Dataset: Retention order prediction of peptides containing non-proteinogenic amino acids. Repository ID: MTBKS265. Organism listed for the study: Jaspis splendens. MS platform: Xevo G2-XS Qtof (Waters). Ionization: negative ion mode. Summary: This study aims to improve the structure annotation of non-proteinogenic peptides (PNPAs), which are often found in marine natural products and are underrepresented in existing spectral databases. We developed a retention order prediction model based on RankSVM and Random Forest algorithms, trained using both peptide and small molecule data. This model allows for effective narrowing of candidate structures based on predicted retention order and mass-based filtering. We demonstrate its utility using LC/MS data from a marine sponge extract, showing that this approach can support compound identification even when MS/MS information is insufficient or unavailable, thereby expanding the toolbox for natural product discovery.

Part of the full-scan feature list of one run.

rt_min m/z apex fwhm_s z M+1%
3.80 178.021 2.7e2 4 - -
3.81 402.101 2.8e2 1 - -
3.82 178.026 3.1e2 2 - -
3.83 101.943 3.6e2 1 - -
3.83 190.999 6.9e2 3 - -
3.86 331.094 3.0e2 1 - -
3.87 355.100 2.8e2 1 - -
3.88 463.108 3.7e2 1 - -
3.88 191.001 3.5e2 4 - -
3.88 177.032 4.3e2 1 - -
3.88 355.109 3.2e2 1 - -
3.89 289.073 2.7e2 1 - -
3.90 463.088 7.5e2 2 - -
3.90 463.081 6.1e2 1 - -
3.91 863.180 5.4e2 2 - -
3.92 145.932 2.8e2 2 - -
3.93 289.071 3.1e2 2 - -
3.93 577.164 2.9e2 2 - -
3.93 578.146 2.9e2 1 - -
3.94 463.084 3.8e2 2 - -
3.94 863.199 2.8e2 1 - -
3.94 367.106 5.1e2 2 - -
3.95 362.955 3.4e2 1 - -
3.95 101.941 2.8e2 0 - -
3.96 289.079 2.6e2 1 - -
3.96 373.082 4.0e2 1 - -
3.96 863.185 3.0e2 1 - -
3.96 431.101 2.6e2 1 - -
3.97 465.107 3.4e2 1 - -
3.98 575.133 2.8e2 1 - -
3.98 289.072 2.9e2 1 - -
3.98 358.121 4.7e2 2 - -
3.99 507.118 2.9e2 1 - -
4.00 461.076 6.3e2 0 - -
4.00 465.172 4.6e2 1 - -
4.00 358.123 3.9e2 0 - -
4.00 395.054 3.1e2 1 - -
4.00 345.070 4.3e2 1 - -
4.00 177.027 3.7e2 1 - -
4.01 395.069 5.7e2 2 - -
4.01 461.090 6.2e2 1 - -
4.01 575.123 3.5e2 1 - -
4.01 462.076 3.6e2 1 - -
4.01 553.097 3.2e2 1 - -
4.01 345.060 6.2e2 1 - -
4.01 402.094 4.2e2 1 - -
4.02 177.017 5.3e2 3 - -
4.02 433.101 3.0e2 1 - -
4.02 145.085 3.2e2 1 - -
4.02 507.120 3.9e2 1 - -
4.02 289.074 3.7e2 1 - -
4.02 177.027 3.1e2 1 - -
4.02 402.082 2.9e2 1 - -
4.03 345.058 5.3e2 1 - -
4.03 540.152 3.7e2 1 - -
4.03 433.116 2.8e2 1 - -
4.03 465.160 7.4e2 3 1 26
4.03 345.064 6.2e2 1 - -
4.03 191.003 2.8e2 1 - -
4.04 462.081 3.2e2 1 - -
4.04 569.152 3.7e2 2 - -
4.04 627.153 2.8e2 1 - -
4.05 145.932 3.4e2 1 - -
4.05 433.107 3.3e2 1 - -
4.05 191.000 2.8e2 1 - -
4.05 553.091 5.2e2 1 - -
4.05 289.072 3.0e2 1 - -
4.05 553.077 2.8e2 3 - -
4.06 116.929 2.7e2 3 - -
4.06 399.188 4.1e2 1 - -
4.07 432.095 4.5e2 1 - -
4.07 153.016 4.8e2 1 - -
4.08 441.177 4.7e2 1 - -
4.08 177.020 4.2e2 3 - -
4.08 431.118 4.5e2 1 - -
4.08 441.171 5.7e2 1 - -
4.09 553.092 3.2e2 1 - -
4.09 173.083 4.1e2 2 - -
4.09 289.070 3.1e2 2 - -
4.09 398.209 2.9e2 1 - -
4.09 345.160 5.6e2 1 1 35
4.10 345.151 4.8e2 1 - -
4.10 398.178 3.9e2 1 - -
4.10 177.015 3.1e2 1 - -
4.10 398.194 2.9e2 1 - -
4.10 116.930 3.4e2 1 - -
4.10 441.188 3.3e2 1 - -
4.10 145.931 2.7e2 2 - -
4.11 431.094 4.0e2 1 - -
4.12 592.147 2.7e2 1 - -
4.12 417.141 3.5e2 1 - -
4.12 591.173 6.9e2 1 - -
4.13 592.161 6.4e2 1 - -
4.13 448.990 5.9e2 1 - -
4.13 317.024 4.8e2 1 - -
4.13 447.983 3.7e2 1 - -
4.13 96.961 3.4e2 2 - -
4.14 153.019 4.4e2 1 - -
4.14 178.996 5.6e2 1 - -
4.14 753.062 4.9e2 1 - -
4.14 429.024 3.8e2 1 - -
4.14 754.043 3.1e2 1 - -
4.14 179.006 3.7e2 1 - -
4.14 366.066 3.1e2 1 - -
4.14 684.132 2.7e2 1 - -
4.15 153.014 2.9e2 2 - -
4.15 447.023 7.2e2 1 - -
4.15 752.545 2.8e2 0 - -
4.15 1101.094 6.7e2 4 - -
4.15 191.000 3.0e2 3 - -
4.15 1103.135 4.4e2 1 - -
4.15 301.050 2.6e2 3 - -
4.15 603.169 2.6e2 1 - -
4.16 1100.096 4.0e2 3 - -
4.16 317.054 3.7e2 1 - -
4.16 698.133 6.3e2 1 - -
4.16 751.042 2.7e2 2 - -
4.16 1050.156 3.1e2 2 - -
4.16 606.188 6.6e2 2 - -
4.16 493.988 2.6e2 2 - -
4.17 695.089 3.6e2 3 - -
4.19 116.926 5.3e2 2 - -
4.19 225.012 2.8e2 2 - -
4.19 663.107 6.7e2 1 - -
4.19 845.314 7.0e2 1 - -
4.19 447.027 3.9e2 2 - -
4.19 578.141 6.5e2 1 - -
4.19 663.126 2.7e2 1 - -
4.19 1195.383 2.9e2 2 - -
4.20 300.020 6.7e2 2 - -
4.20 225.007 5.0e2 1 - -
4.20 279.093 4.4e2 1 - -
4.21 447.967 3.0e2 1 - -
4.21 279.087 5.8e2 3 - -
4.21 575.143 2.8e2 1 - -
4.21 116.930 4.4e2 1 - -
4.21 570.013 5.8e2 2 - -
4.21 273.046 7.3e2 1 - -
4.21 753.033 4.2e2 1 - -
4.21 570.024 3.9e2 2 - -
4.22 846.309 3.3e2 2 - -
4.22 152.011 3.1e2 2 - -
4.22 178.996 2.8e2 1 - -
4.22 169.040 2.8e2 1 - -
4.22 461.073 4.8e2 1 - -
4.22 539.211 2.8e2 1 - -
4.22 701.131 4.8e2 1 - -
4.22 351.083 3.5e2 1 - -
4.22 273.040 3.4e2 1 - -
4.23 448.984 5.8e2 1 - -
4.23 570.001 3.1e2 1 - -
4.23 575.122 2.6e2 1 - -
4.24 461.077 7.2e2 3 - -
4.24 179.000 5.0e2 1 - -
4.24 365.059 4.7e2 1 - -
4.24 300.026 3.3e2 2 - -
4.24 811.156 2.9e2 1 - -
4.24 331.092 2.7e2 1 - -
4.24 461.096 3.2e2 1 - -
4.24 179.003 3.2e2 3 - -
4.24 578.137 3.9e2 1 - -
4.25 281.147 4.1e2 1 - -
4.25 299.040 3.9e2 1 - -
4.25 330.034 3.6e2 1 - -
4.25 720.094 3.6e2 1 - -
4.25 539.218 3.5e2 1 - -
4.25 177.024 3.2e2 2 - -
4.26 333.052 4.7e2 1 - -
4.26 539.227 2.9e2 1 - -
4.26 315.019 3.8e2 1 - -
4.26 752.049 2.7e2 1 - -
4.26 273.047 2.8e2 1 - -
4.26 365.054 6.9e2 0 - -
4.27 351.064 6.4e2 1 - -
4.27 539.210 5.0e2 1 - -
4.27 330.040 2.6e2 1 - -
4.27 116.929 5.3e2 2 - -
4.27 700.115 5.3e2 2 - -
4.27 300.024 3.7e2 1 - -
4.27 681.109 3.0e2 1 - -
4.27 299.032 4.2e2 1 - -
4.27 317.032 3.9e2 4 - -
4.27 752.033 3.4e2 1 - -
4.27 273.042 3.3e2 1 - -
4.27 753.049 2.9e2 1 - -
4.28 681.131 3.0e2 1 - -
4.28 116.925 2.8e2 1 - -
4.28 700.148 2.7e2 1 - -
4.28 300.030 3.4e2 1 - -
4.29 493.980 3.6e2 2 - -
4.29 448.986 4.8e2 3 - -
4.30 345.037 3.7e2 2 1 21
4.30 333.052 4.2e2 1 1 20
4.30 317.035 2.7e2 1 - -
4.30 448.977 3.9e2 1 - -
4.30 365.056 3.4e2 1 - -
4.30 145.941 2.7e2 1 - -
4.30 195.035 2.6e2 1 - -
4.30 385.113 4.0e2 2 - -
4.30 385.119 5.6e2 1 - -
4.31 353.032 5.1e2 1 - -
4.31 273.047 2.8e2 1 - -
4.31 317.030 4.9e2 0 - -
4.31 195.032 3.7e2 2 - -
4.31 493.973 4.8e2 2 - -
4.31 178.997 2.6e2 1 - -
4.31 333.048 3.0e2 1 - -
4.32 353.038 4.2e2 1 - -
4.32 330.032 2.9e2 1 - -
4.32 301.035 2.8e2 1 - -
4.32 241.076 3.8e2 0 - -
4.32 448.992 2.6e2 2 - -
4.32 300.030 3.9e2 1 - -
4.32 351.057 4.4e2 2 - -
4.33 353.030 4.4e2 2 - -
4.33 195.037 3.9e2 1 - -
4.33 273.040 4.0e2 1 - -
4.33 116.930 3.7e2 2 - -
4.33 700.121 4.2e2 3 - -
4.33 179.003 4.0e2 1 - -
4.34 345.025 7.1e2 2 - -
4.34 241.072 5.2e2 1 - -
4.34 351.064 4.9e2 2 - -
4.34 299.019 6.1e2 2 - -
4.34 351.071 4.7e2 1 - -
4.34 330.036 2.7e2 2 - -
4.35 116.927 3.4e2 2 - -
4.35 365.050 2.8e2 1 - -
4.35 493.993 2.6e2 1 - -
4.35 345.034 5.9e2 1 - -
4.35 333.046 2.6e2 1 - -
4.35 350.086 3.6e2 1 - -
4.35 317.028 3.0e2 1 - -
4.35 493.979 3.2e2 2 - -
4.35 365.071 3.1e2 1 - -
4.36 195.027 4.0e2 2 - -
4.36 301.037 2.9e2 1 - -
4.37 448.979 5.0e2 1 - -
4.37 699.125 6.9e2 3 - -
4.37 365.079 3.0e2 1 - -
4.38 317.034 3.4e2 1 - -
4.38 445.087 2.7e2 2 - -
4.38 301.074 2.7e2 2 - -
4.38 301.044 3.2e2 1 - -
4.38 169.992 6.5e2 1 - -
4.38 445.075 2.9e2 1 - -
4.38 363.071 7.3e2 1 - -
4.38 348.065 3.0e2 1 - -
4.39 345.027 3.1e2 2 - -
4.40 299.025 5.3e2 2 - -
4.40 273.042 2.8e2 0 - -
4.40 116.929 3.9e2 1 - -
4.40 329.028 7.1e2 1 - -
4.40 493.979 2.7e2 1 - -
4.41 299.013 4.2e2 1 - -
4.41 330.032 3.2e2 1 - -
4.41 299.020 5.1e2 2 - -
4.42 170.001 3.0e2 2 - -
4.42 211.029 3.3e2 1 - -
4.43 348.185 3.9e2 1 - -
4.43 351.070 3.6e2 2 - -
4.43 169.992 3.6e2 0 - -
4.43 136.016 4.7e2 1 - -
4.44 169.028 4.0e2 1 - -
4.44 472.024 3.1e2 1 - -
4.44 300.023 2.6e2 1 - -
4.44 357.061 3.7e2 1 - -
4.44 177.016 3.6e2 1 - -
4.44 598.009 7.1e2 1 - -
4.44 545.098 5.5e2 2 - -
4.44 444.003 3.7e2 1 - -
4.44 457.993 4.2e2 2 - -
4.44 167.036 3.2e2 1 - -
4.44 262.965 3.1e2 1 - -
4.44 108.021 2.6e2 1 - -
4.45 472.010 4.2e2 2 1 35
4.45 197.036 3.7e2 2 - -
4.45 170.015 2.6e2 1 - -
4.45 136.020 4.2e2 2 - -
4.45 480.961 2.9e2 1 - -
4.45 165.052 7.2e2 1 - -
4.45 116.929 5.6e2 1 - -
4.45 135.045 3.5e2 1 - -
4.45 576.037 3.5e2 2 - -
4.45 484.963 2.8e2 1 - -
4.45 348.050 7.1e2 1 - -
4.45 486.957 4.9e2 2 - -
4.45 709.121 2.9e2 0 - -
4.45 388.035 2.9e2 1 - -
4.45 588.039 2.8e2 2 - -
4.45 459.009 2.6e2 1 - -
4.46 151.004 7.5e2 2 - -
4.46 317.037 4.3e2 1 1 19
4.46 351.059 3.3e2 1 1 24
4.46 429.030 3.1e2 1 - -
4.46 330.034 2.7e2 2 - -
4.46 151.002 6.2e2 2 - -
4.46 590.078 3.5e2 1 - -
4.46 483.960 3.7e2 1 - -
4.46 472.019 3.6e2 3 - -
4.46 427.025 5.3e2 1 - -
4.46 325.078 2.7e2 1 - -
4.46 365.055 3.7e2 2 - -
4.46 588.048 2.8e2 1 - -
4.46 545.056 5.7e2 1 - -
4.46 730.077 3.4e2 1 - -
4.46 709.097 2.9e2 1 - -
4.46 120.065 2.8e2 1 - -
4.47 317.031 5.3e2 2 - -
4.47 863.192 5.1e2 2 - -
4.47 135.049 3.4e2 2 - -
4.47 388.040 3.3e2 1 - -
4.47 209.009 3.2e2 1 - -
4.47 458.006 2.8e2 1 - -
4.47 591.049 2.7e2 2 - -
4.47 576.026 2.7e2 1 - -
4.47 299.030 5.6e2 1 - -
4.47 177.021 3.6e2 1 - -
4.47 461.038 6.9e2 1 - -
4.47 699.125 6.9e2 1 - -
4.47 179.035 3.0e2 2 - -
4.47 348.036 2.9e2 1 - -
4.47 580.030 2.7e2 1 - -
4.47 333.055 4.2e2 3 - -
4.47 330.029 3.1e2 1 - -
4.48 179.000 2.7e2 2 - -
4.48 709.103 6.8e2 1 - -
4.48 345.027 5.2e2 2 - -
4.48 562.070 4.5e2 1 1 36
4.48 640.991 3.3e2 1 - -
4.48 96.958 4.1e2 1 - -
4.48 444.016 3.6e2 2 - -
4.48 493.067 3.0e2 1 - -
4.48 168.983 2.7e2 1 - -
4.49 262.970 4.8e2 1 - -
4.49 612.027 3.6e2 2 1 38
4.49 427.030 7.3e2 1 - -
4.49 451.952 4.0e2 3 - -
4.49 151.007 3.5e2 1 - -
4.49 444.026 3.1e2 1 - -
4.49 178.996 2.6e2 2 - -
4.49 177.017 3.2e2 1 - -
4.49 273.042 3.1e2 2 - -
4.49 116.924 2.8e2 1 - -
4.49 445.041 5.1e2 2 - -
4.49 333.058 3.2e2 2 - -
4.49 427.035 4.0e2 1 - -
4.49 427.000 3.1e2 1 - -
4.49 410.006 3.0e2 1 - -
4.49 325.974 2.8e2 1 - -
4.49 365.063 2.6e2 1 - -
4.50 329.021 4.3e2 1 - -
4.50 752.031 3.3e2 1 - -
4.50 347.055 5.5e2 1 - -
4.50 472.011 4.7e2 2 - -
4.50 699.149 3.3e2 1 - -
4.50 317.036 3.2e2 2 - -
4.50 351.063 6.7e2 4 - -
4.50 427.013 5.0e2 1 - -
4.50 863.175 3.2e2 1 - -
4.50 332.073 3.1e2 1 - -
4.50 365.055 3.1e2 0 - -
4.50 429.050 2.7e2 1 - -
4.51 353.963 3.2e2 1 - -
4.51 301.039 2.9e2 1 - -
4.52 299.018 6.5e2 1 - -
4.52 301.034 2.9e2 1 - -
4.52 699.123 5.7e2 3 - -
4.52 449.001 3.0e2 1 - -
4.53 332.067 5.2e2 1 - -
4.53 351.054 3.1e2 1 - -
4.54 329.043 4.2e2 1 - -
4.54 461.078 4.7e2 2 - -
4.54 273.038 2.9e2 1 - -
4.54 448.989 5.0e2 1 - -
4.54 317.029 3.1e2 1 - -
4.54 447.973 2.7e2 1 - -
4.54 179.007 2.6e2 1 - -
4.55 493.986 3.1e2 1 - -
4.55 365.045 3.0e2 1 - -
4.55 178.998 2.6e2 1 - -
4.55 348.048 7.3e2 3 - -
4.55 461.068 4.0e2 2 - -
4.55 168.996 4.5e2 1 - -
4.55 448.979 4.1e2 1 - -
4.55 168.988 2.9e2 1 - -
4.56 119.046 3.0e2 1 - -
4.56 299.021 5.5e2 1 - -
4.56 333.059 2.9e2 1 - -
4.57 332.042 6.1e2 1 - -
4.57 330.035 3.0e2 0 - -
4.57 461.083 2.7e2 1 - -
4.58 347.056 5.7e2 1 - -
4.58 301.038 3.9e2 1 - -
4.58 168.987 2.6e2 1 - -
4.58 317.028 2.8e2 1 - -
4.58 299.017 4.4e2 3 - -
4.59 351.063 4.5e2 2 - -
4.59 116.928 3.6e2 3 - -
4.59 195.066 5.5e2 1 - -
